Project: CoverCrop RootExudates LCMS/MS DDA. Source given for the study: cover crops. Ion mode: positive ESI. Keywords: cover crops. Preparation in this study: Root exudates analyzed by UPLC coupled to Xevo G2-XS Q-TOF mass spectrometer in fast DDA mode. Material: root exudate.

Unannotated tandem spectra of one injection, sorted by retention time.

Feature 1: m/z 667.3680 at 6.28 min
strong (>30%): 112.1153 123.0889 169.0995 279.0683 360.2357 379.3105 404.2677 595.4275 595.4680 606.2899 649.3541 649.3890 649.4248 650.3464 650.3676 651.4235 658.3719 659.4981

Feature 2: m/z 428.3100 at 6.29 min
strong (>30%): 142.1226 242.2118 314.2339
medium (5-30%): 243.2162
weak (<5%): 60.0441 112.1135 143.1263 155.1087 224.2086 232.1584 315.2318 315.2449

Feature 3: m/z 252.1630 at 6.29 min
strong (>30%): 77.0380 79.0547 83.0860 105.0347 105.0728 107.0872 124.1123 124.1195 125.1007 152.1092 208.1097 222.1270 223.1436
medium (5-30%): 79.0625 93.0718 222.1395 223.1316 237.1528

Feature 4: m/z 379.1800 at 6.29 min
strong (>30%): 112.1114 119.0852 133.0661 209.0749 235.1392 251.1260 261.1485 317.2119 318.2122 319.1664 319.1965 321.2043 333.2012 333.2157 361.1922 361.2123 361.2864 362.2056

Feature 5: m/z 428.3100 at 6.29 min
strong (>30%): 142.1228 242.2121
medium (5-30%): 243.2152 314.2334 315.2392
weak (<5%): 60.0454 112.1136 143.1243 143.1326 155.1085 196.1345 224.2014 329.1656

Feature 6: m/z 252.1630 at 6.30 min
strong (>30%): 79.0590 105.0357 105.0718 107.0845 208.1154 222.1410 237.1420 239.1778
medium (5-30%): 67.0575 95.0834 124.1104 125.0938 138.1105 152.1092 182.1005 196.1131 222.1270 237.1523

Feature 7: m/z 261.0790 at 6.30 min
strong (>30%): 91.0552 105.0709 119.0878 123.0794 131.0896 134.1006 145.1008 160.1109 168.0973 180.1042 233.1657 247.1319
medium (5-30%): 93.0692 160.1219 173.1373 174.0975 179.1638 200.1091

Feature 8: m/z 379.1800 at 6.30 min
strong (>30%): 112.1118 189.0943 261.1477 291.1922 317.2133 319.1877 321.1641 321.2050 361.1964 362.2368
medium (5-30%): 123.1140 209.0786 235.1407 319.1583 321.1816 361.2127 361.2883 363.2238

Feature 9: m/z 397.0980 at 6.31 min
strong (>30%): 112.1116 123.0803 379.2081 379.2455
medium (5-30%): 100.1174 105.0354 111.0504 121.1001 174.0878 262.2256 315.1865 315.2035 319.1966 336.2507 339.2170 350.4348 379.2687 380.2521

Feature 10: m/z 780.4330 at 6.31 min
strong (>30%): 780.4389
weak (<5%): 178.1261 185.0809 387.1814 450.2664 698.3180 763.4081 763.4891 776.0411

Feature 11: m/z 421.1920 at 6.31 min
strong (>30%): 112.1118 333.2066 359.2222 403.2122 403.2639
medium (5-30%): 121.1008 193.0887 277.1386 277.1526 293.1386 319.2255 361.1654 362.2194 363.1719 363.1850 363.2040 363.2259 375.2133

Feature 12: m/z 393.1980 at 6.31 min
strong (>30%): 207.0982 254.1565 305.2083 331.2261 333.1704 335.1832 336.2291 375.2115 375.2669
medium (5-30%): 112.1136 207.0679 209.0765 249.1453 291.1994 293.2289 305.1783 375.3095 376.2778

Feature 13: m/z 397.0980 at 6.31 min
strong (>30%): 105.0356 112.1122 112.1181
medium (5-30%): 107.0870 123.0782 152.0953 165.0878 200.1123 255.1974 265.1433 293.2033 338.1691 339.2235 346.6597 379.2196 379.2646 379.2951 380.2631

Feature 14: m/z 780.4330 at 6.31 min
strong (>30%): 780.4391
weak (<5%): 269.0937 450.1861 471.2274 488.8269 517.2026 580.8887 603.2980 619.4160 620.3426 641.0511 652.2758 657.0135 669.3412 673.6695 682.4155 762.3293 763.4146

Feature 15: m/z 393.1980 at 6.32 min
strong (>30%): 207.0989 305.2097 317.1915 335.1895 375.2241 376.2286
medium (5-30%): 149.0256 209.0792 249.1429 293.2243 305.1779 311.1558 331.2277 333.1703 335.1766 336.2451 375.1773 376.2787

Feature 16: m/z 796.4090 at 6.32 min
strong (>30%): 247.1103 410.1725 511.2223 529.2288
medium (5-30%): 146.0597 265.1170 268.1903 269.0926 366.1721 384.1761 392.1682 530.2333 560.2540 778.4058
weak (<5%): 496.2809 512.2108 512.2297 779.4011

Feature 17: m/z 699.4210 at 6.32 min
strong (>30%): 369.1950
medium (5-30%): 370.2000

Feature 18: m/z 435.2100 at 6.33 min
strong (>30%): 112.1136 119.0901 250.1985 347.2177 373.2341 375.1821 377.1979 417.2214 417.3156
medium (5-30%): 135.0871 241.1614 265.1544 267.1273 347.1850 347.2465 418.2299 418.2962 418.3381

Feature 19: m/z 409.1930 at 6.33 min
strong (>30%): 328.1923 369.1940
medium (5-30%): 112.1141 211.0688 212.1440 224.1964 241.1612 251.0909 251.1028 278.2123 296.2203 333.1686 333.1837 347.2179 349.1916 351.1963 351.2210 391.2988

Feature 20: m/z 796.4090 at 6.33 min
strong (>30%): 247.1064 269.0916 410.1722 511.2180 529.2307 796.4158
medium (5-30%): 247.1174 268.1896 270.0980 384.1760 411.1771 512.2249 515.2274 516.2334 530.2334 560.2466 677.3661 779.4080

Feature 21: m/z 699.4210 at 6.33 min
strong (>30%): 369.1944
medium (5-30%): 370.1984

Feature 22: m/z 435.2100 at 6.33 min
strong (>30%): 112.1133 123.0812 347.2234 375.1772 417.2266
medium (5-30%): 121.1057 148.1210 199.1499 216.1111 267.1304 268.1759 291.1612 335.2317 373.2408 377.1907 417.1826 417.3211 418.3335

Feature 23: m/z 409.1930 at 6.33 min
strong (>30%): 211.0648 251.1002 333.1741 369.1964
medium (5-30%): 112.1127 126.1317 212.1519 223.1000 224.2045 251.0896 321.1992 328.1853 328.2011 349.2042 351.1833 351.2013 391.2194 392.3052

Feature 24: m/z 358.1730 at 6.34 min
strong (>30%): 121.0287 135.0807 213.0917 259.0982
medium (5-30%): 121.0662 123.0443 137.0606 165.0546 171.0818 173.0975 182.0802 187.1134 214.0942 215.1065 217.0870 230.1170 231.1020 241.0885

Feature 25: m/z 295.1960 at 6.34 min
strong (>30%): 79.0560 81.0690 81.0765 91.0532 91.0593 93.0682 95.0521 95.0855 105.0708 107.0865 119.0867 121.1062 123.0814 147.1213 157.1064 165.1262
medium (5-30%): 125.0960 277.2267

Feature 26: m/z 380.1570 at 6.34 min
strong (>30%): 107.0869 109.0648 112.1134 113.0630 207.1065 209.0804 235.1317 237.1402 253.1359 286.7198 298.1842 299.1717 319.2224 321.1758 323.1783 363.1722 363.2188 363.2567

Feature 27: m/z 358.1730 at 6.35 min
strong (>30%): 121.0288 135.0812 213.0922 259.0972
medium (5-30%): 107.0499 121.0646 123.0423 165.0556 171.0809 173.0962 182.0819 185.0966 187.1129 215.1086 230.1185 231.1059 241.0878 260.1011

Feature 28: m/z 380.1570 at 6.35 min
strong (>30%): 109.1022 112.1132 123.0870 135.1192 139.1098 166.1258 169.0894 179.0647 233.2023 263.1933 293.2120 299.1658 319.1867 322.2087 323.1919 339.1860 362.2077 365.1609

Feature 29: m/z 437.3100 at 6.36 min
strong (>30%): 319.2374 337.2494 355.2611
medium (5-30%): 112.1117 112.1191 123.0844 175.1486 223.1486 237.1648 319.2577 320.2407 338.2510 349.2339 356.2622 375.2519 419.2460 419.3282 420.3281

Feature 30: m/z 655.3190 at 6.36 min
strong (>30%): 120.0816 224.1647 251.1029
medium (5-30%): 146.0615 196.1699 252.1081 369.2156 474.2597
weak (<5%): 147.0625 194.0809 225.1710 233.0900 233.0992 282.1187 370.2205 456.2493 475.2592 655.3275

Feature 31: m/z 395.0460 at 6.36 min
strong (>30%): 82.0154 112.1133 149.0246 251.1309 313.1896 377.1901 377.3187
medium (5-30%): 123.0892 147.1174 163.1142 171.0091 195.1099 226.1593 229.0471 249.1913 349.2324 377.2098 378.2851

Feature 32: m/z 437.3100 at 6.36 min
strong (>30%): 319.2381 337.2502 355.2589
medium (5-30%): 109.0994 112.1105 112.1159 159.1160 161.1339 223.1014 237.1604 293.1789 319.2500 338.2546 356.2658 419.2428 419.3258 420.2513 420.3353

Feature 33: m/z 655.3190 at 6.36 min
strong (>30%): 120.0809 224.1648 251.1028
medium (5-30%): 146.0616 196.1713 369.2202 474.2626 475.2662
weak (<5%): 121.0858 194.0841 217.0977 225.1676 233.0950 252.1005 252.1115 299.1440 343.2478 456.2540

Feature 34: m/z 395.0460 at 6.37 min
strong (>30%): 112.1178 113.0730 119.0853 133.1022 149.0220 149.0301 207.0602 223.0905 264.1460 279.1967 307.2220 313.1908 314.1687 325.1825 377.2016 377.2302 377.3165 377.3300

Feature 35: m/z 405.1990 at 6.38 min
strong (>30%): 112.1141 119.0851 145.1033 219.1011 261.1481 277.1407 317.2100 345.1750 347.1802 361.2023 387.1795 387.2077 387.2366 387.2689 387.3115 388.2229 388.2743 388.3212

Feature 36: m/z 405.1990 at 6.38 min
strong (>30%): 123.0803 219.1044 261.1560 277.1419 305.2342 306.2130 317.2097 323.2309 345.1697 347.1829 347.1999 365.2027 387.2133 388.2554 388.2981
medium (5-30%): 274.2012 365.1571 388.2411

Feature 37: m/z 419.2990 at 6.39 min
strong (>30%): 237.1604 319.2379 337.2483
medium (5-30%): 219.1498 255.1721 320.2404 338.2569
weak (<5%): 163.1241 238.1620 338.2435 419.2930

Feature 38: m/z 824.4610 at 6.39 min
strong (>30%): 824.4627
weak (<5%): 520.7906 547.2960

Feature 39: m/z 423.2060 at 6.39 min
strong (>30%): 112.1095 112.1150 193.0840 212.1310 251.1282 405.2277
medium (5-30%): 83.0858 130.0457 170.1593 257.1553 278.1806 303.1556 335.2167 365.1898 382.2536 405.2517 406.2295 406.2708

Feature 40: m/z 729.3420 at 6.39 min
strong (>30%): 309.1238 490.1988
medium (5-30%): 136.0757 146.0599 240.1593 281.1299 310.1283 345.1436 371.1206 491.2046 548.2733 711.3459 729.3323
weak (<5%): 222.1436 240.1709 346.1512 433.1745 712.3817

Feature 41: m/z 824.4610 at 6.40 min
strong (>30%): 824.4637
weak (<5%): 357.1907 620.2892 659.8207 679.5667 690.3907 714.4967 807.4937 807.6318

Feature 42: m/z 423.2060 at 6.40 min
strong (>30%): 112.1066 112.1138 212.1293 361.2407 365.1976 405.2275
medium (5-30%): 100.1162 109.0995 137.0953 155.1149 266.2112 295.2245 321.2103 342.2099 365.1804 366.2395 405.2084 406.3141

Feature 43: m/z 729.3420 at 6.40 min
strong (>30%): 309.1235 490.1993
medium (5-30%): 136.0794 146.0598 222.1472 240.1609 281.1278 282.1330 310.1267 345.1446 371.1323 491.2000 548.2769 729.3500
weak (<5%): 90.0565 120.0852 367.1972 462.1968

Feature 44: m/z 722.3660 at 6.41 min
strong (>30%): 455.1921
medium (5-30%): 274.1196 310.1406 456.1957
weak (<5%): 146.0615 222.1855 268.1947 275.1234 292.1312 293.1147 293.1297 393.1365 393.1552 395.2338 410.1756 438.1680 704.3825 705.3554

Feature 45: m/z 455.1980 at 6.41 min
strong (>30%): 211.0932 267.1181
medium (5-30%): 112.1120 123.0798 125.0956 146.0618 147.0640 171.0997 171.1098 211.1035 212.0938 245.1352 245.1460 267.1308 268.1251 273.0905 282.1161 437.2745

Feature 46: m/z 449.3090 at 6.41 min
strong (>30%): 367.2596 367.2722
medium (5-30%): 112.1149 121.0989 123.0799 193.1346 223.0859 251.0921 267.1680 285.1818 285.1945 368.2675 387.2585 391.2131 392.1795 431.2073 432.2860 432.3134

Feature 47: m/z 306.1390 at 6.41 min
strong (>30%): 148.0387 230.1182
medium (5-30%): 107.0854 120.0453 120.0519 133.0270 149.0190 149.0355 166.0586 231.1249 247.1334 249.1475 288.1973
weak (<5%): 92.0517 95.0859 103.0196 150.1049 166.0480

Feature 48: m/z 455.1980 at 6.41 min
strong (>30%): 146.0598 211.0873 211.0979 267.1165 267.1302
medium (5-30%): 97.0311 107.0869 112.1109 118.0668 119.0789 123.0819 163.1015 171.1054 245.1379 247.1292 273.0887 300.1507 437.2889

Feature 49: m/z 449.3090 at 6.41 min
strong (>30%): 367.2596
medium (5-30%): 112.1128 123.0816 179.1140 193.1310 271.2163 285.1848 285.2004 361.2069 368.2643 391.1739 391.2014 391.2166 431.2486 431.3245 432.2017 432.2447 432.3239

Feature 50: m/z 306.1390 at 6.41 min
strong (>30%): 133.0293 148.0399 230.1201
medium (5-30%): 95.0890 107.0860 108.0859 109.1004 133.1038 149.0399 149.0492 207.1985 219.1742 231.1230 247.1303 249.1412 249.1516 288.1851 288.1984

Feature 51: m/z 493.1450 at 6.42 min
strong (>30%): 265.1089
medium (5-30%): 112.1111 126.1319 189.0557 207.0676 229.0662 266.1137 475.2270 476.3410
weak (<5%): 149.0237 229.0501 285.1967 389.2419 422.7944 435.1238 447.3124 476.2639 476.2906

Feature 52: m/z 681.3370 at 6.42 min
strong (>30%): 146.0600 233.0930 414.1664
medium (5-30%): 222.1840 234.0956 240.1953 268.1921 269.1148 295.0920 415.1689 681.3453
weak (<5%): 120.0814 205.0969 250.1838 369.1414 396.1570 413.2488 664.4019

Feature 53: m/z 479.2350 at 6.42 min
strong (>30%): 112.1135 123.0858 151.1255 377.2457 391.2469 397.2708 433.2263 461.2472 462.2191 462.2963 462.3394
medium (5-30%): 126.1255 310.1737 419.2002 421.2190 461.2249 461.3267 461.3463

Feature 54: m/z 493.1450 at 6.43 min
strong (>30%): 207.0686 265.1083
medium (5-30%): 137.1038 208.0978 229.0465 229.0760 405.2570 431.2855 438.2322 476.2718
weak (<5%): 162.0853 229.0674 229.0850 266.1187 391.2348 432.2878 434.2183 476.3293

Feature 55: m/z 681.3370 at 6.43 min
strong (>30%): 146.0599 233.0938 414.1678
medium (5-30%): 205.0980 222.1873 234.0925 240.1942 249.0900 268.1844 268.1932 282.1135 369.1467 415.1664 681.3340
weak (<5%): 269.1098 269.1194 396.1611 664.3456

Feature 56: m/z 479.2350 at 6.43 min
strong (>30%): 479.2407
medium (5-30%): 112.1120 123.0860 124.0832 151.1246 209.0906 241.1523 339.1078 391.2361 397.2674 397.2849 419.2231 421.2726 461.2424 461.3324 462.2309 462.2620 462.3003

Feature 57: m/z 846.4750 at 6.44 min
strong (>30%): 846.4757
weak (<5%): 355.2462 485.2635 565.2877 592.7812 631.8000 703.3680 714.4043 744.3247 815.9678 836.9447 838.4245

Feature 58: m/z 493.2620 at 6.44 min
strong (>30%): 112.1146 207.0698 229.0686 249.1177 265.1029 265.1166 475.2535 475.2733 476.2577 476.3140
medium (5-30%): 123.0807 219.1397 265.1252 419.2459 435.1991 475.3300 476.3333 476.3727

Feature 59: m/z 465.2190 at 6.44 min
strong (>30%): 112.1137 366.2127 377.2659 384.2709 447.2277 447.2756
medium (5-30%): 138.0994 169.1355 177.1119 281.1488 292.2300 314.2468 381.2064 383.2008 403.2490 405.2073 448.2301 448.3338

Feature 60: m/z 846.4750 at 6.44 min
strong (>30%): 846.4777
weak (<5%): 256.1852 311.2123 365.2457 420.3204 531.3741 640.6722 644.2993 756.4326 760.0651 767.8007 784.1881 791.3869 806.9452 824.4203 829.5576 832.4418 838.8870

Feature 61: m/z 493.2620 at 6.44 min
strong (>30%): 112.1133 265.1084
medium (5-30%): 123.0799 207.0607 229.0659 237.1560 258.1146 268.1063 309.1302 349.2021 433.2210 434.2325 475.2643 475.2982 476.2281 476.2710 476.3169 476.3680

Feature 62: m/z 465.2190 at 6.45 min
strong (>30%): 112.1139 135.0820 209.1245 263.1280 263.1717 289.1511 351.2443 365.2159 377.2303 377.2444 384.2782 391.2083 447.2123 447.2418 447.2894 447.3322 448.3048 448.3583

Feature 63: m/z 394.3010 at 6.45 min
strong (>30%): 294.2434 312.2538
medium (5-30%): 276.2337 295.2477 313.2562
weak (<5%): 112.1211 123.0825 138.1275 165.0931 277.2356 333.2466 335.1855 377.2265 394.3022

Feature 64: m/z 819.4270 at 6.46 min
strong (>30%): 437.1820 552.2450
medium (5-30%): 274.1202 438.1867 553.2491 704.3687 819.4288
weak (<5%): 116.0725 389.1829 407.1945 413.2415 541.3094 705.3627 801.4191 802.4092 803.4147

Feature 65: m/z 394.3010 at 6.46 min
strong (>30%): 294.2431 312.2537
medium (5-30%): 276.2343 295.2474 313.2603
weak (<5%): 112.1126 123.0815 133.1020 135.1168 138.1267 148.1159 203.1945 277.2340 306.2173 335.1850 358.2355 376.2234 377.2330

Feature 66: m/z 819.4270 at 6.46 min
strong (>30%): 437.1814 552.2444
medium (5-30%): 274.1201 553.2476 704.3657 819.4302
weak (<5%): 116.0704 146.0600 389.1814 407.1934 413.2458 438.1778 438.1947 541.3035 705.3700 801.4239 802.4153 803.4118

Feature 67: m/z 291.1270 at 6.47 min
strong (>30%): 91.0591 105.0711 109.1011 119.0850 134.1025 137.0948 145.0889 147.0845 149.0823 159.0807 163.1167 210.1367 219.0919
medium (5-30%): 119.0931 125.0648 157.0961 171.0883 273.2437

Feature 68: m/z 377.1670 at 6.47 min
strong (>30%): 193.0839 289.1797 359.1923
medium (5-30%): 111.0864 123.0831 220.1068 251.1285 259.1654 263.1990 289.1952 298.1472 315.1861 319.1884 320.1550 359.1722 359.2739 360.1915 360.2220

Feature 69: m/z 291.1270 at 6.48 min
strong (>30%): 91.0536 106.0397 107.0893 119.0820 121.0736 121.0984 127.1185 135.0868 145.0936 145.1069 147.0777 147.0859 149.1004 173.1314 185.1045 219.0949 233.1470 273.2163

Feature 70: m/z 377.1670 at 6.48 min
strong (>30%): 112.1077 249.1126 273.1466 275.1556 289.1771 289.1884 315.2005 319.1522 333.2057 359.1871 377.1618
medium (5-30%): 95.0921 121.0641 123.0805 145.1021 191.0673 317.1722 360.2225

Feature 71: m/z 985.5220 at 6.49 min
strong (>30%): 423.3269 441.3360 617.3710 677.3999 839.4539 840.4628 985.5128
medium (5-30%): 275.0797 341.2859 424.3300 442.3391 599.3588 618.3705 678.4050 840.4378
weak (<5%): 163.0642 342.2938 501.3700

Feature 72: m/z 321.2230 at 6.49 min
strong (>30%): 95.0609 303.2437
medium (5-30%): 151.1219 275.2487 304.2477
weak (<5%): 123.0961 133.1053 139.1235 151.1303 165.1413 179.1577 193.1758 205.1719 219.1527 221.1583 235.1767 239.1464 263.1651

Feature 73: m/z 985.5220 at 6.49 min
strong (>30%): 423.3254 441.3378 617.3683 677.4031 839.4565 985.5138
medium (5-30%): 275.0756 341.2846 341.2977 423.3406 424.3201 442.3417 599.3608 618.3721 618.3928 678.4045 840.4604
weak (<5%): 275.0862

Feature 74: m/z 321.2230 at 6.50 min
strong (>30%): 303.2438
medium (5-30%): 95.0597 95.0660 121.1052 263.1277 304.2451
weak (<5%): 107.0855 109.0715 119.0858 139.1210 151.1069 152.1083 165.1443 177.1391 179.1511 205.1730 222.1174 304.2268
